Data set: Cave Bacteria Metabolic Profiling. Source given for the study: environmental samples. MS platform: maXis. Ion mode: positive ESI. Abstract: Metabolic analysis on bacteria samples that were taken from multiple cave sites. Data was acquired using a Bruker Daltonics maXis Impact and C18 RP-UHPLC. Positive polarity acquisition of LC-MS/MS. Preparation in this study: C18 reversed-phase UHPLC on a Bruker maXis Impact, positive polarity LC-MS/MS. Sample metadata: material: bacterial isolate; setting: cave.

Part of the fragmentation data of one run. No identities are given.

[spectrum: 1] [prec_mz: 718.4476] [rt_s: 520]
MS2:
peak 195.0017 34
peak 306.1717 8
peak 316.1578 6
peak 321.2374 6
peak 403.2028 5
peak 434.1823 7
peak 486.2840 9
peak 487.2894 7
peak 546.3071 24
peak 547.3038 13
peak 598.4090 11
peak 606.3248 6
peak 657.4200 6
peak 658.4253 42
peak 659.4265 8
peak 715.4495 8
peak 716.4423 12
peak 718.4467 100

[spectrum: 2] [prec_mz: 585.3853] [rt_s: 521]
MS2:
peak 182.0799 14
peak 235.1343 26
peak 236.1306 12
peak 244.1646 15
peak 281.1332 18
peak 301.1358 12
peak 317.1820 17
peak 318.1957 15
peak 335.1992 17
peak 393.9691 16
peak 413.9729 11
peak 421.2534 100
peak 422.2595 41
peak 423.2585 12
peak 455.9915 14
peak 475.9941 17
peak 558.0154 78
peak 585.3898 23

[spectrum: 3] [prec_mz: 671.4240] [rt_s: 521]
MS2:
peak 115.1092 39
peak 162.9024 36
peak 162.9409 36
peak 186.1209 36
peak 271.1809 42
peak 308.1435 40
peak 315.2054 40
peak 332.1854 100
peak 343.1996 91
peak 344.2246 67
peak 361.2040 71
peak 371.2405 56
peak 388.2426 69
peak 390.2462 42
peak 414.2631 42
peak 421.2557 58
peak 499.2776 72
peak 611.4022 40

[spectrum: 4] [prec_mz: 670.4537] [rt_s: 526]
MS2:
peak 261.1449 7
peak 280.1533 6
peak 283.2537 5
peak 313.1951 7
peak 326.1546 8
peak 333.2140 6
peak 343.2216 8
peak 389.2461 10
peak 421.2575 10
peak 422.2648 7
peak 435.2816 6
peak 447.2922 7
peak 505.3304 10
peak 609.4384 7
peak 622.0266 9
peak 667.4047 6
peak 668.2717 5
peak 670.4521 100

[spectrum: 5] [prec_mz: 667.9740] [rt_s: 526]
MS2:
peak 95.0885 17
peak 108.0862 28
peak 118.0949 22
peak 231.7628 18
peak 321.2337 20
peak 331.2045 20
peak 351.2384 19
peak 389.2416 33
peak 421.2606 30
peak 435.2856 49
peak 447.2956 43
peak 477.9938 16
peak 505.3257 33
peak 540.0101 22
peak 547.4085 16
peak 622.0340 100
peak 622.1758 22
peak 623.0276 33

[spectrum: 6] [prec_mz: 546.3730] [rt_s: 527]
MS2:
peak 153.0899 7
peak 193.1388 7
peak 213.1243 8
peak 276.1604 14
peak 304.1539 8
peak 306.1316 8
peak 322.1261 12
peak 322.1621 23
peak 378.2310 8
peak 381.2978 10
peak 416.2491 14
peak 434.2494 19
peak 435.2570 10
peak 469.8495 7
peak 472.3820 7
peak 493.9954 9
peak 544.3597 8
peak 546.3756 100

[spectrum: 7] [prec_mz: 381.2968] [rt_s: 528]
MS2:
peak 81.0691 47
peak 83.0904 55
peak 85.0690 61
peak 107.0901 54
peak 111.0819 51
peak 111.1243 51
peak 119.0862 96
peak 135.1177 88
peak 138.1277 45
peak 162.0388 48
peak 212.2382 53
peak 247.2411 50
peak 279.2764 46
peak 308.2941 83
peak 321.3151 66
peak 338.3395 100
peak 367.2407 49
peak 381.2973 70

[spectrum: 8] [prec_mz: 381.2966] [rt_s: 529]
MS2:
peak 97.0651 37
peak 100.0714 32
peak 129.0495 32
peak 149.1290 34
peak 186.2292 35
peak 189.1621 34
peak 208.0513 34
peak 211.1131 38
peak 214.2548 100
peak 219.2152 34
peak 303.2995 51
peak 307.2628 34
peak 321.3168 37
peak 327.8902 33
peak 338.3364 74
peak 347.2774 35
peak 363.3227 45
peak 381.2957 78

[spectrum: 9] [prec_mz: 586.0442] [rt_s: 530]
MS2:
peak 111.0656 9
peak 113.0815 13
peak 149.0247 10
peak 153.0971 10
peak 195.1005 13
peak 274.9284 15
peak 301.1363 14
peak 309.9795 9
peak 311.1109 9
peak 343.2331 10
peak 413.9695 21
peak 441.0346 9
peak 455.9800 13
peak 475.9887 12
peak 558.0142 100
peak 583.5457 11
peak 584.5396 11
peak 586.0471 19

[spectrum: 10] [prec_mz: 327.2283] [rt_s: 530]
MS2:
peak 95.0845 9
peak 98.0574 11
peak 106.9936 9
peak 110.0957 9
peak 111.1180 8
peak 116.9784 7
peak 121.1076 7
peak 125.0793 10
peak 128.1344 8
peak 131.0807 8
peak 150.9844 8
peak 221.2242 8
peak 256.0685 9
peak 280.0976 8
peak 282.1670 9
peak 285.2966 8
peak 325.2176 10
peak 327.2274 100

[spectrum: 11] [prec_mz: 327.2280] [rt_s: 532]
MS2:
peak 95.0855 20
peak 97.1128 12
peak 98.9847 9
peak 111.1200 9
peak 121.1054 13
peak 129.0766 11
peak 135.1189 10
peak 145.0645 9
peak 153.0996 10
peak 185.0917 11
peak 231.1787 9
peak 255.1722 10
peak 262.0414 9
peak 283.1796 9
peak 284.8176 11
peak 325.2093 19
peak 325.3038 14
peak 327.2274 100

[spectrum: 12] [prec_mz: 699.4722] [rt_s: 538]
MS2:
peak 117.0892 9
peak 175.1327 6
peak 186.1249 5
peak 210.0341 4
peak 226.0663 5
peak 233.1735 10
peak 244.1736 5
peak 290.1694 7
peak 331.2110 6
peak 334.1598 7
peak 362.3065 4
peak 389.2508 4
peak 447.2861 13
peak 505.3307 8
peak 506.3304 5
peak 524.4656 5
peak 680.4493 5
peak 699.4724 100

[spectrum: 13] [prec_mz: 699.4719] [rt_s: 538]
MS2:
peak 99.0795 5
peak 124.0887 6
peak 149.1048 4
peak 157.1110 5
peak 175.1317 6
peak 178.1272 4
peak 186.1214 5
peak 233.1754 6
peak 334.1608 4
peak 351.2533 4
peak 361.3030 5
peak 429.2783 7
peak 447.2949 6
peak 505.3335 7
peak 524.4806 7
peak 563.3719 12
peak 621.4374 9
peak 699.4722 100

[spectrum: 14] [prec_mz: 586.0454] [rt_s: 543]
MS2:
peak 133.8947 12
peak 168.0032 14
peak 172.0152 10
peak 221.1146 10
peak 245.1374 10
peak 250.1920 10
peak 269.0896 10
peak 301.1412 9
peak 310.9914 10
peak 314.1859 9
peak 392.0274 12
peak 398.3259 11
peak 413.9751 11
peak 475.9936 34
peak 558.0139 100
peak 559.0177 12
peak 583.5544 12
peak 586.0468 58

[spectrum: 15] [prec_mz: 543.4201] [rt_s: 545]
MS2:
peak 95.0320 10
peak 128.0714 13
peak 166.1251 15
peak 167.0641 9
peak 193.0805 11
peak 198.0776 16
peak 240.1265 13
peak 240.1909 12
peak 240.2093 11
peak 256.2568 10
peak 258.1317 46
peak 370.2601 25
peak 371.2592 18
peak 458.3315 17
peak 475.1070 10
peak 482.3785 24
peak 483.3879 25
peak 543.4203 100

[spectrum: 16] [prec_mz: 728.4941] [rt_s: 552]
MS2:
peak 99.0797 9
peak 108.0855 10
peak 175.1337 18
peak 186.1223 10
peak 195.0032 52
peak 233.1724 10
peak 247.0987 7
peak 293.0998 8
peak 311.1105 10
peak 313.2057 7
peak 506.3368 6
peak 537.4827 27
peak 538.4868 15
peak 564.3816 10
peak 621.4400 7
peak 679.4509 14
peak 680.4518 7
peak 728.4937 100

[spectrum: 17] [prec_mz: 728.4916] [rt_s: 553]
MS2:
peak 115.0741 10
peak 117.0911 16
peak 175.1325 9
peak 195.0022 61
peak 233.1663 9
peak 247.0995 9
peak 306.1675 10
peak 311.1026 10
peak 316.1687 8
peak 351.2381 9
peak 389.2507 9
peak 447.2851 14
peak 490.2638 10
peak 505.3284 11
peak 537.4766 21
peak 538.4882 9
peak 621.4191 11
peak 728.4899 100

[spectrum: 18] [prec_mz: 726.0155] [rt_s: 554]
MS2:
peak 99.0800 44
peak 115.1003 37
peak 117.0903 72
peak 157.1199 100
peak 165.1272 50
peak 175.1286 62
peak 233.1738 48
peak 260.1267 50
peak 311.1062 55
peak 342.7648 37
peak 421.2315 40
peak 442.3348 38
peak 491.3542 54
peak 505.3379 54
peak 537.4793 57
peak 539.4984 40
peak 663.4899 63
peak 686.4453 66

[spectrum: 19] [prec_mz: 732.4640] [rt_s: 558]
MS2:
peak 117.0904 19
peak 137.1071 16
peak 195.0011 86
peak 215.1385 13
peak 304.1502 22
peak 306.1680 33
peak 307.1721 18
peak 344.1904 11
peak 351.2472 11
peak 373.2068 17
peak 433.3924 11
peak 447.2948 11
peak 505.3242 14
peak 620.3499 12
peak 672.4391 20
peak 729.4946 12
peak 730.4677 12
peak 732.4650 100

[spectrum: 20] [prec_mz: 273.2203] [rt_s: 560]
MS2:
peak 93.0713 13
peak 95.0855 24
peak 97.1028 17
peak 105.0702 13
peak 111.0782 13
peak 121.0979 17
peak 131.0861 20
peak 143.0863 26
peak 145.1007 18
peak 146.1122 15
peak 159.0801 24
peak 173.1353 22
peak 185.1291 13
peak 187.1463 13
peak 215.1567 14
peak 243.0934 13
peak 271.2052 26
peak 273.2175 100

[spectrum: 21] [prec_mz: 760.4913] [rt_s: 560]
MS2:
peak 183.0578 8
peak 199.1174 13
peak 226.1765 8
peak 280.1465 14
peak 355.2487 8
peak 361.3061 9
peak 433.2363 10
peak 588.3586 13
peak 589.3380 9
peak 648.3599 14
peak 698.4400 12
peak 700.4647 21
peak 701.4745 8
peak 703.4384 8
peak 757.5016 27
peak 758.0159 37
peak 758.4758 31
peak 760.4922 100

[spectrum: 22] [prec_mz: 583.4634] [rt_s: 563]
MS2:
peak 190.1240 20
peak 206.1400 13
peak 208.1307 15
peak 236.1256 15
peak 238.1050 57
peak 239.1182 17
peak 254.1348 17
peak 256.1187 15
peak 391.9746 15
peak 393.9708 19
peak 394.0484 15
peak 412.9813 12
peak 413.9723 19
peak 455.9894 24
peak 475.9910 31
peak 476.9876 16
peak 558.0156 100
peak 580.3444 14

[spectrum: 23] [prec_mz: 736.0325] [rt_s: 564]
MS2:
peak 87.0451 40
peak 97.0637 27
peak 108.0854 79
peak 115.0743 53
peak 117.0914 100
peak 157.1228 40
peak 175.1351 61
peak 186.1220 25
peak 195.0029 25
peak 291.2153 28
peak 360.1413 21
peak 362.1552 20
peak 368.2038 23
peak 380.1574 21
peak 438.8026 24
peak 447.2907 24
peak 554.3611 25
peak 583.8889 24

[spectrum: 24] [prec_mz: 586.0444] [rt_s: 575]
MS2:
peak 131.0872 8
peak 159.1215 7
peak 175.1207 7
peak 227.1131 7
peak 229.1155 7
peak 305.1916 11
peak 307.2201 10
peak 370.2625 8
peak 371.9014 7
peak 393.9654 11
peak 396.0276 8
peak 399.1667 8
peak 420.2557 8
peak 455.9858 14
peak 475.9898 30
peak 558.0129 100
peak 559.0170 18
peak 586.0461 58

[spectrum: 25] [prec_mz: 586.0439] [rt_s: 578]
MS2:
peak 125.9949 9
peak 153.9785 9
peak 249.0881 11
peak 287.9387 9
peak 310.9920 10
peak 312.3279 13
peak 329.9622 10
peak 331.9480 10
peak 371.9706 9
peak 393.9643 14
peak 413.9737 12
peak 455.9795 14
peak 475.9902 25
peak 496.0005 10
peak 558.0129 100
peak 559.0146 10
peak 582.8960 16
peak 586.0448 39

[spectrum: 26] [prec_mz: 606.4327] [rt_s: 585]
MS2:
peak 181.9541 11
peak 258.1447 10
peak 276.1583 36
peak 304.1543 50
peak 305.1536 24
peak 310.3007 11
peak 322.1628 100
peak 323.1650 24
peak 327.2267 27
peak 347.3098 13
peak 368.2724 11
peak 389.2900 12
peak 434.2867 38
peak 437.2034 11
peak 546.4167 23
peak 547.4210 14
peak 604.4197 11
peak 606.4297 36

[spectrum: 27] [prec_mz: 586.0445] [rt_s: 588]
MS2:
peak 177.0883 61
peak 193.1202 32
peak 198.1341 8
peak 276.0527 7
peak 281.1740 9
peak 309.9453 7
peak 337.2334 22
peak 371.9672 9
peak 391.9756 13
peak 413.9740 8
peak 455.9860 12
peak 475.9950 17
peak 494.0005 12
peak 497.3664 12
peak 541.5129 7
peak 558.0146 100
peak 584.4327 9
peak 586.0436 45

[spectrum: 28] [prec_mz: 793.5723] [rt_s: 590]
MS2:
peak 87.0445 17
peak 99.0769 20
peak 108.0846 48
peak 115.0742 49
peak 117.0916 100
peak 137.1106 18
peak 157.1215 28
peak 175.1319 22
peak 176.1345 16
peak 204.1574 18
peak 233.1330 17
peak 233.1729 37
peak 262.1888 19
peak 291.2167 38
peak 360.1414 23
peak 362.1597 35
peak 408.2317 19
peak 791.5945 16

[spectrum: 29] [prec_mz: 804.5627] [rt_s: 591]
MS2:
peak 108.0844 31
peak 115.0746 37
peak 117.0916 89
peak 157.1193 53
peak 175.1301 75
peak 233.1745 64
peak 389.2488 100
peak 447.2909 56
peak 448.2916 36
peak 503.3099 34
peak 505.3306 69
peak 563.3713 53
peak 564.3777 41
peak 619.3915 32
peak 621.4179 60
peak 622.4136 49
peak 679.4529 39
peak 737.4960 35

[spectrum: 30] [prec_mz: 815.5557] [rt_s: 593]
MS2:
peak 97.0656 5
peak 115.0730 6
peak 175.1309 8
peak 186.1205 7
peak 194.9962 5
peak 288.1611 5
peak 334.1566 9
peak 335.1857 5
peak 362.1557 8
peak 389.2483 16
peak 415.2181 6
peak 443.2119 6
peak 458.2358 4
peak 505.3290 7
peak 622.4092 5
peak 704.4226 5
peak 756.5292 7
peak 815.5536 100

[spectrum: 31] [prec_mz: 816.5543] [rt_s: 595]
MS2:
peak 117.0878 8
peak 157.0995 7
peak 215.1503 5
peak 233.1812 5
peak 256.9560 9
peak 349.2277 5
peak 563.3739 7
peak 621.4202 7
peak 680.4599 6
peak 705.4254 5
peak 737.5040 5
peak 756.5427 11
peak 764.5081 5
peak 795.5340 5
peak 796.5502 5
peak 814.5415 22
peak 815.0496 10
peak 816.5563 100

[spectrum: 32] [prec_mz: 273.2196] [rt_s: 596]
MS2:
peak 97.0664 18
peak 97.1009 18
peak 110.1058 17
peak 111.0795 15
peak 114.0917 13
peak 121.1015 18
peak 133.0998 14
peak 143.0844 23
peak 145.0989 18
peak 146.1021 17
peak 147.0781 13
peak 188.1216 13
peak 201.1551 13
peak 203.1397 15
peak 213.1273 15
peak 230.1637 15
peak 258.1963 20
peak 273.2197 100

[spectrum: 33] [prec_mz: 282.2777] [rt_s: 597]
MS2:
peak 77.0396 55
peak 93.0719 74
peak 95.0861 57
peak 99.0477 55
peak 135.1177 62
peak 139.1172 55
peak 143.0846 88
peak 145.0648 70
peak 149.0214 64
peak 150.0292 100
peak 157.0995 70
peak 163.1119 82
peak 175.1153 62
peak 183.1169 77
peak 185.0950 55
peak 193.1630 55
peak 214.1355 55
peak 257.2205 60

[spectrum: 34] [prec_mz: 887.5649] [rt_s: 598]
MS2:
peak 109.1007 1
peak 127.0370 1
peak 211.0575 1
peak 225.2175 1
peak 299.2552 1
peak 369.2621 1
peak 370.2647 2
peak 371.2579 1
peak 387.2744 1
peak 388.2733 2
peak 523.4688 1
peak 571.2994 1
peak 645.3432 1
peak 725.5125 4
peak 726.5212 1
peak 805.5300 1
peak 878.1285 1
peak 887.5635 100

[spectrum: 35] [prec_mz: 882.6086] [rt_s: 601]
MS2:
peak 97.0258 16
peak 109.0290 19
peak 111.1165 14
peak 145.0479 42
peak 165.1619 15
peak 207.2108 14
peak 208.2127 16
peak 225.2194 21
peak 299.2559 23
peak 355.2463 22
peak 369.2616 100
peak 370.2615 24
peak 373.2512 16
peak 387.2716 81
peak 388.2729 23
peak 389.2760 14
peak 406.1812 14
peak 667.5104 13

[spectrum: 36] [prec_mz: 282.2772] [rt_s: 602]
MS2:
peak 88.0794 60
peak 96.9599 59
peak 111.0821 51
peak 130.1253 49
peak 134.0939 100
peak 145.0997 70
peak 150.0242 54
peak 155.0830 68
peak 171.1219 52
peak 189.1261 51
peak 201.1264 92
peak 201.1632 60
peak 225.1234 59
peak 241.1587 63
peak 265.1550 64
peak 266.1626 74
peak 269.1250 46
peak 280.1044 57

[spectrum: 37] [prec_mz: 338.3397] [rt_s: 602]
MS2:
peak 107.0844 26
peak 107.1044 14
peak 111.0793 24
peak 111.1137 14
peak 119.0857 15
peak 121.1012 13
peak 133.1022 17
peak 135.0470 15
peak 135.1169 38
peak 142.1273 13
peak 151.1600 17
peak 167.1461 14
peak 169.0998 14
peak 190.0841 13
peak 230.7946 14
peak 279.1095 14
peak 296.3219 18
peak 338.3388 100

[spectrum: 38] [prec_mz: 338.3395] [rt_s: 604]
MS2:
peak 85.0999 15
peak 95.0823 21
peak 96.0812 13
peak 97.1020 15
peak 107.0879 13
peak 109.1012 17
peak 112.1161 13
peak 124.0806 13
peak 125.1003 18
peak 128.1476 13
peak 139.1136 18
peak 150.1426 13
peak 238.1571 14
peak 256.2671 20
peak 261.1809 12
peak 284.2914 15
peak 297.3299 13
peak 338.3422 100

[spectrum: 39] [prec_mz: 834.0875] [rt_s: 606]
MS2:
peak 115.0774 45
peak 117.0901 71
peak 157.1230 42
peak 175.1324 99
peak 186.1236 41
peak 233.1730 42
peak 313.1959 40
peak 331.2038 63
peak 389.2451 92
peak 447.2893 92
peak 505.3321 100
peak 563.3763 69
peak 564.3785 48
peak 621.4136 67
peak 622.4167 58
peak 679.4570 94
peak 737.4907 50
peak 795.5396 40

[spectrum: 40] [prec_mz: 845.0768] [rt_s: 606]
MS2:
peak 117.0919 9
peak 157.1006 6
peak 157.1218 5
peak 175.1351 4
peak 197.1115 4
peak 215.1636 5
peak 389.2525 6
peak 390.2524 4
peak 447.2946 9
peak 448.2889 4
peak 505.3359 10
peak 563.3696 4
peak 621.4186 6
peak 737.4946 8
peak 784.5695 4
peak 795.5421 5
peak 843.5706 9
peak 845.0768 100

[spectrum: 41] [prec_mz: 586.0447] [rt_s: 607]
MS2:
peak 114.0960 7
peak 122.9958 7
peak 211.0406 9
peak 275.2179 8
peak 309.9474 11
peak 331.9562 7
peak 372.0243 8
peak 393.9680 16
peak 413.9730 7
peak 455.9823 7
peak 475.9896 23
peak 493.9971 7
peak 508.8874 8
peak 539.6415 7
peak 539.9941 8
peak 558.0136 100
peak 559.0171 10
peak 586.0443 47

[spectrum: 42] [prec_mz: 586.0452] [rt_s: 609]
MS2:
peak 184.8885 6
peak 205.9603 6
peak 221.9368 8
peak 226.9695 6
peak 235.0477 6
peak 244.9257 7
peak 267.9395 13
peak 332.9515 9
peak 413.9731 16
peak 417.3677 7
peak 455.9846 10
peak 475.9904 19
peak 476.0644 8
peak 494.0085 13
peak 495.9830 6
peak 558.0143 100
peak 559.0115 15
peak 586.0404 43

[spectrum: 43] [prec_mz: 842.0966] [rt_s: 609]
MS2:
peak 115.0748 47
peak 117.0897 100
peak 157.1030 49
peak 157.1220 42
peak 175.1300 55
peak 186.1246 67
peak 206.1389 37
peak 233.1750 61
peak 313.1971 52
peak 389.2480 94
peak 447.2901 65
peak 505.3381 68
peak 563.3743 44
peak 621.4111 54
peak 679.4578 41
peak 680.4723 47
peak 737.4864 50
peak 738.4974 53

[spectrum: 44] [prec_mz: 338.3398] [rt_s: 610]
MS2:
peak 77.0414 27
peak 79.0573 26
peak 81.0689 22
peak 86.0653 24
peak 91.0555 25
peak 93.0724 30
peak 95.0849 33
peak 102.0908 45
peak 111.0793 32
peak 121.1007 26
peak 128.1071 30
peak 133.1022 25
peak 144.1368 26
peak 151.1136 29
peak 158.1652 22
peak 284.2863 30
peak 321.1790 22
peak 338.3387 100

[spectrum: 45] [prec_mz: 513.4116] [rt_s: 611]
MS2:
peak 147.0099 5
peak 159.1201 5
peak 165.1298 5
peak 168.0365 5
peak 220.8838 5
peak 249.1493 6
peak 253.1246 5
peak 256.2635 5
peak 259.0569 5
peak 299.1870 6
peak 301.1397 5
peak 302.0648 5
peak 344.9727 5
peak 381.8610 5
peak 408.7977 7
peak 426.7855 5
peak 427.1295 6
peak 513.4101 100

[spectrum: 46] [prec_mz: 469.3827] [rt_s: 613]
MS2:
peak 109.1028 7
peak 145.0929 6
peak 158.0952 6
peak 171.0751 6
peak 187.1114 6
peak 233.1286 7
peak 259.2425 5
peak 262.2564 6
peak 279.1194 6
peak 298.3430 6
peak 327.1931 6
peak 345.2312 6
peak 369.1581 7
peak 369.2536 6
peak 388.3949 6
peak 421.2569 5
peak 466.5341 13
peak 469.3828 100

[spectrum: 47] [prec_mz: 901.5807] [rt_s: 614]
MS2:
peak 95.0986 1
peak 97.0265 1
peak 109.0986 1
peak 115.0726 1
peak 128.0441 1
peak 131.0303 1
peak 207.2150 1
peak 372.1851 1
peak 387.2642 2
peak 538.4814 1
peak 571.3224 1
peak 739.5297 4
peak 740.5262 1
peak 741.5583 1
peak 831.1975 1
peak 898.7283 1
peak 899.8315 1
peak 901.5804 100

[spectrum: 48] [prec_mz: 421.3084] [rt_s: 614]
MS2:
peak 95.0881 6
peak 95.1055 6
peak 101.0678 5
peak 117.0684 6
peak 149.0239 6
peak 152.9885 5
peak 193.2017 5
peak 196.9691 5
peak 253.1374 5
peak 274.9606 5
peak 309.1867 10
peak 312.3349 5
peak 321.1382 10
peak 365.2449 29
peak 366.2454 11
peak 381.1969 5
peak 419.2696 5
peak 421.3079 100

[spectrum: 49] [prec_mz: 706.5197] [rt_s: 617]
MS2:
peak 165.0966 7
peak 252.0790 7
peak 280.1493 9
peak 288.1235 6
peak 306.1308 12
peak 324.1445 7
peak 326.1610 7
peak 370.1453 12
peak 371.1496 7
peak 392.2859 7
peak 436.2804 7
peak 446.2509 9
peak 482.2682 14
peak 483.2750 12
peak 594.3949 32
peak 595.4022 10
peak 607.3884 9
peak 706.5194 100

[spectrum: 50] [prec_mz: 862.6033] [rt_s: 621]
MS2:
peak 115.0743 42
peak 117.0912 70
peak 157.1215 42
peak 175.1313 74
peak 183.0630 42
peak 186.1236 41
peak 233.1748 93
peak 313.2734 39
peak 331.2028 62
peak 369.2592 83
peak 389.2472 73
peak 447.2884 61
peak 505.3325 100
peak 563.3739 40
peak 621.4139 50
peak 679.4589 67
peak 737.5006 45
peak 853.5811 38

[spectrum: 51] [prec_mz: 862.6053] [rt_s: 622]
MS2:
peak 117.0910 100
peak 157.0999 56
peak 157.1207 41
peak 175.1318 46
peak 186.1228 56
peak 215.1649 32
peak 233.1731 68
peak 331.2068 34
peak 389.2467 66
peak 445.2785 28
peak 447.2904 64
peak 505.3324 82
peak 563.3684 54
peak 621.4167 30
peak 679.4554 32
peak 680.4550 32
peak 737.5010 48
peak 795.5364 31

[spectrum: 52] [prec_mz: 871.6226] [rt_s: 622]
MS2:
peak 117.0899 67
peak 157.1217 38
peak 175.1319 71
peak 186.1227 52
peak 233.1781 46
peak 273.1873 33
peak 331.2085 54
peak 332.2087 33
peak 389.2503 52
peak 447.2923 51
peak 448.2945 36
peak 505.3291 81
peak 563.3699 57
peak 621.4129 100
peak 679.4494 58
peak 737.5001 51
peak 738.4965 46
peak 796.5343 36

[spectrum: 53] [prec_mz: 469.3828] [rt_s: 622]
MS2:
peak 105.0694 6
peak 109.1030 9
peak 133.0656 5
peak 141.9569 7
peak 161.0583 5
peak 180.9904 5
peak 219.2063 6
peak 220.9993 5
peak 233.1562 6
peak 275.1193 5
peak 276.1621 6
peak 304.1588 8
peak 315.2896 7
peak 322.0848 6
peak 323.2452 6
peak 343.2474 6
peak 466.5318 6
peak 469.3833 100

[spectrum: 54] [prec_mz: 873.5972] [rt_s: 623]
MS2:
peak 117.0915 4
peak 175.1313 7
peak 186.1229 15
peak 233.1723 8
peak 255.1535 5
peak 327.2937 4
peak 331.2143 4
peak 389.2505 8
peak 447.2918 4
peak 448.2885 5
peak 505.3343 9
peak 563.3788 8
peak 564.3802 5
peak 621.4201 5
peak 679.4556 10
peak 737.4983 6
peak 853.5791 5
peak 873.5964 100

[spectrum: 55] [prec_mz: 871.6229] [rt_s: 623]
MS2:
peak 99.0844 41
peak 117.0911 92
peak 157.1020 50
peak 175.1338 100
peak 233.1775 36
peak 244.1679 55
peak 273.1836 39
peak 389.2490 80
peak 390.2547 44
peak 447.2880 88
peak 448.2912 47
peak 505.3314 44
peak 563.3743 96
peak 621.4110 75
peak 622.4127 36
peak 679.4573 65
peak 737.4990 67
peak 795.5342 48

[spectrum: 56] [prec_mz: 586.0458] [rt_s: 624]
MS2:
peak 119.0252 16
peak 190.9018 15
peak 210.0800 13
peak 269.1742 14
peak 321.1935 12
peak 329.9517 17
peak 380.2433 17
peak 389.2496 14
peak 437.2870 21
peak 439.2970 13
peak 447.2990 33
peak 455.9924 17
peak 475.9909 30
peak 558.0125 100
peak 559.0201 24
peak 560.0212 13
peak 563.3691 16
peak 586.0459 73

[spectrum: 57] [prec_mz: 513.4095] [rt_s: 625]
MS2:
peak 113.0623 7
peak 141.1244 7
peak 185.0995 7
peak 193.1218 7
peak 270.0260 7
peak 277.1505 6
peak 284.2907 8
peak 287.2578 8
peak 318.8076 6
peak 341.1367 7
peak 343.2167 17
peak 345.1723 7
peak 346.1443 6
peak 363.9523 7
peak 385.3378 6
peak 426.8012 7
peak 445.1238 7
peak 513.4106 100

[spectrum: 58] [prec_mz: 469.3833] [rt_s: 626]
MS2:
peak 111.1157 4
peak 123.1128 5
peak 136.1187 5
peak 155.9930 6
peak 158.9788 4
peak 184.1245 5
peak 205.1966 4
peak 234.1101 4
peak 301.2433 4
peak 303.3065 4
peak 328.2176 4
peak 371.2198 5
peak 385.1544 4
peak 403.1603 4
peak 423.3138 4
peak 466.5340 8
peak 467.5315 6
peak 469.3853 100

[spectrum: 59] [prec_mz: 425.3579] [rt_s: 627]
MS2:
peak 120.0815 11
peak 124.0852 12
peak 133.1023 14
peak 147.1209 12
peak 167.0307 10
peak 175.0078 13
peak 177.1654 12
peak 180.9904 10
peak 184.1219 14
peak 185.0130 11
peak 188.9979 11
peak 199.0728 11
peak 322.2810 13
peak 326.3367 10
peak 356.2039 11
peak 369.2464 11
peak 423.2526 12
peak 425.3582 100

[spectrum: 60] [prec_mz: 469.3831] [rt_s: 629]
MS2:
peak 107.0839 7
peak 154.0823 6
peak 160.0835 6
peak 166.0226 6
peak 227.1644 6
peak 238.1512 6
peak 239.1431 6
peak 287.1737 6
peak 301.1434 6
peak 335.1461 6
peak 354.3768 7
peak 357.9405 6
peak 367.3048 6
peak 373.0451 6
peak 390.3682 6
peak 466.5369 9
peak 467.3659 7
peak 469.3842 100

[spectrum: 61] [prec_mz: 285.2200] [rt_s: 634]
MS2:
peak 116.9723 21
peak 143.0826 21
peak 145.1018 16
peak 147.1171 20
peak 159.1118 18
peak 163.1105 16
peak 177.1285 21
peak 185.1335 20
peak 187.1085 23
peak 189.1256 19
peak 192.8716 29
peak 201.1283 25
peak 203.1395 20
peak 213.1648 25
peak 217.8848 19
peak 228.8920 17
peak 269.2227 20
peak 285.2191 100

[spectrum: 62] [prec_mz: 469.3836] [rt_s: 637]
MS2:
peak 108.0901 5
peak 153.0134 5
peak 172.9864 5
peak 180.9932 5
peak 195.0993 6
peak 209.1392 5
peak 215.0328 5
peak 235.0876 5
peak 244.0152 5
peak 257.1509 5
peak 287.1711 7
peak 289.7869 5
peak 373.2296 5
peak 407.1736 5
peak 414.9597 5
peak 421.2513 5
peak 466.5589 5
peak 469.3835 100

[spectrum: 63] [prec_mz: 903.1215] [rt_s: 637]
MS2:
peak 157.1036 5
peak 157.1208 6
peak 206.1415 6
peak 233.1724 5
peak 389.2472 6
peak 390.2569 5
peak 447.2936 12
peak 505.3275 12
peak 563.3739 7
peak 621.4120 11
peak 679.4526 8
peak 737.4930 12
peak 738.5019 6
peak 795.5515 5
peak 853.5735 5
peak 854.5833 5
peak 901.6076 19
peak 903.1215 100

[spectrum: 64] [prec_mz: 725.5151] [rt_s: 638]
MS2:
peak 85.0505 3
peak 95.0902 3
peak 108.0880 3
peak 127.0378 2
peak 128.0423 2
peak 167.1053 3
peak 299.2594 3
peak 299.3389 3
peak 302.1794 2
peak 348.0778 3
peak 363.1227 3
peak 388.4739 2
peak 426.6703 3
peak 461.3085 4
peak 483.2891 20
peak 484.2930 9
peak 685.4319 9
peak 725.5137 100

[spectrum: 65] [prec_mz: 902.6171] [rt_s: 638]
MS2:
peak 117.0903 6
peak 157.1016 7
peak 157.1230 4
peak 175.1314 8
peak 186.1239 12
peak 233.1753 5
peak 389.2466 4
peak 447.2913 5
peak 505.3351 9
peak 563.3700 5
peak 564.3713 6
peak 621.4135 9
peak 622.4243 5
peak 679.4564 7
peak 737.4982 7
peak 795.5428 6
peak 853.5782 6
peak 902.6208 100

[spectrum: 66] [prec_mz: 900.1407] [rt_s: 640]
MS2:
peak 117.0914 77
peak 157.1049 47
peak 175.1325 100
peak 186.1252 74
peak 215.1492 51
peak 233.1731 79
peak 331.2082 59
peak 389.2469 66
peak 447.2893 88
peak 487.3213 61
peak 505.3356 88
peak 563.3752 90
peak 621.4140 100
peak 679.4534 65
peak 737.4936 68
peak 795.5417 58
peak 796.5397 65
peak 853.5881 46

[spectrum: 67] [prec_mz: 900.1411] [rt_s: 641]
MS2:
peak 115.0741 53
peak 117.0919 77
peak 157.1209 46
peak 175.1329 62
peak 186.1246 50
peak 206.1392 35
peak 233.1738 33
peak 389.2498 64
peak 429.2859 41
peak 447.2938 100
peak 505.3329 74
peak 563.3765 100
peak 621.4148 94
peak 679.4555 76
peak 680.4658 41
peak 737.4955 78
peak 795.5410 55
peak 853.5800 33

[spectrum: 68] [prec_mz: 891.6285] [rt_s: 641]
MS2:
peak 117.0917 100
peak 175.1327 68
peak 186.1214 76
peak 215.1440 33
peak 233.1764 75
peak 234.0040 32
peak 235.1611 30
peak 389.2506 71
peak 390.2488 30
peak 447.2935 98
peak 505.3337 88
peak 563.3749 45
peak 564.3779 53
peak 621.4153 65
peak 679.4572 51
peak 680.4634 31
peak 737.4949 72
peak 795.5343 100

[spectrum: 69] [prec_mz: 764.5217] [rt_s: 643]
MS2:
peak 117.0896 12
peak 157.1245 14
peak 233.1749 20
peak 380.2465 13
peak 380.7429 16
peak 389.2469 16
peak 409.2643 25
peak 429.2848 12
peak 438.2845 24
peak 496.3270 16
peak 506.3324 12
peak 525.8425 12
peak 554.3716 16
peak 563.3707 13
peak 583.3875 11
peak 583.8897 14
peak 679.4601 12
peak 764.5208 100

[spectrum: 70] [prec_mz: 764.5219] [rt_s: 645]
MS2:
peak 157.1019 18
peak 175.1326 31
peak 215.1612 17
peak 380.2480 41
peak 389.2520 20
peak 409.2704 22
peak 409.7677 22
peak 438.2814 21
peak 438.7882 15
peak 447.2924 14
peak 467.3126 31
peak 467.8078 15
peak 525.3529 29
peak 583.8866 15
peak 612.4095 18
peak 613.4152 15
peak 737.4844 15
peak 764.5237 100

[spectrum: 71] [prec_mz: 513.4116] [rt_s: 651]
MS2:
peak 90.9761 6
peak 105.0695 8
peak 124.1163 8
peak 161.9577 6
peak 181.9599 8
peak 190.9028 7
peak 228.2294 10
peak 256.2636 6
peak 283.2600 17
peak 327.2102 7
peak 328.2393 7
peak 342.1218 7
peak 344.2613 6
peak 352.2102 7
peak 443.2267 6
peak 469.3782 16
peak 470.3819 8
peak 513.4093 100

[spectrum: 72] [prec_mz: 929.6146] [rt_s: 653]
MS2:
peak 117.0913 7
peak 159.1380 5
peak 233.1745 7
peak 273.2048 6
peak 320.2542 6
peak 389.2523 11
peak 447.2879 5
peak 505.3337 5
peak 506.3390 7
peak 563.3802 6
peak 622.4173 7
peak 679.4568 9
peak 680.4678 7
peak 737.4965 10
peak 767.5698 6
peak 853.5781 7
peak 911.6429 8
peak 929.6155 100

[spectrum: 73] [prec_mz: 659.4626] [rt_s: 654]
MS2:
peak 121.0704 5
peak 207.0690 4
peak 211.1439 5
peak 291.1456 4
peak 319.2270 4
peak 332.1330 4
peak 333.1590 4
peak 345.1101 4
peak 374.9868 4
peak 375.1755 4
peak 400.2606 4
peak 404.1913 3
peak 419.2525 6
peak 427.2854 3
peak 593.4667 6
peak 594.4771 4
peak 595.3157 4
peak 659.4618 100

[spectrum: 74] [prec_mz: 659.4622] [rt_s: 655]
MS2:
peak 89.0657 5
peak 139.1108 4
peak 147.0801 5
peak 205.1001 4
peak 211.1395 5
peak 238.0411 5
peak 247.2305 5
peak 321.2439 4
peak 321.6537 4
peak 328.2297 4
peak 391.1624 4
peak 419.2472 5
peak 428.5201 4
peak 491.2829 5
peak 492.4593 6
peak 540.0214 4
peak 612.5294 4
peak 659.4624 100
